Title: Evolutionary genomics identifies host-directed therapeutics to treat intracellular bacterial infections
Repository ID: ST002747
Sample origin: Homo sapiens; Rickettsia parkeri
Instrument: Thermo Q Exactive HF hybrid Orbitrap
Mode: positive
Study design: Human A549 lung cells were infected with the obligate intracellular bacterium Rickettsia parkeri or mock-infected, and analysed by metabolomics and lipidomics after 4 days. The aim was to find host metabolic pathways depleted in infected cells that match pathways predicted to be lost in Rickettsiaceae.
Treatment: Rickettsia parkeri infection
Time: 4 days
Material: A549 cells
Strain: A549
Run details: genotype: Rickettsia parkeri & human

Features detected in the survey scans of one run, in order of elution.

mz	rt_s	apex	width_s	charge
88.112	421	2.6e5	28	-
145.050	421	2.3e5	3	-
258.108	422	3.9e5	3	-
77.039	422	3.2e5	6	-
158.027	422	2.4e6	27	-
214.101	422	5.1e5	6	-
214.099	422	4.5e5	5	-
216.095	422	3.8e5	27	-
74.096	423	1.3e6	2	-
141.959	423	8.3e5	7	-
184.985	423	4.5e5	9	-
243.170	423	3.2e5	3	-
182.985	424	2.4e6	7	-
186.069	424	4.3e5	3	-
106.086	424	1.1e6	5	-
119.082	424	4.8e5	3	-
303.148	425	2.9e5	4	-
186.112	426	1.6e6	4	1
313.096	426	3.5e5	3	-
428.204	426	3.4e5	3	-
172.956	426	5.4e5	7	-
62.060	427	3.0e5	2	-
119.068	427	3.4e5	31	-
74.096	428	1.8e6	6	1
90.055	428	2.4e5	30	-
62.060	428	1.0e6	2	-
263.024	428	6.4e5	4	-
132.095	428	5.3e5	2	-
217.166	428	5.2e5	2	-
223.100	428	3.2e5	5	-
195.157	428	2.8e5	27	-
130.086	430	1.1e6	4	1
126.055	430	2.5e5	10	-
465.168	430	2.4e5	3	-
74.096	430	2.2e6	3	-
353.192	430	2.1e6	4	1
186.076	430	1.2e6	5	-
138.055	430	7.5e5	5	-
69.070	430	6.7e5	4	-
144.065	430	4.7e5	5	-
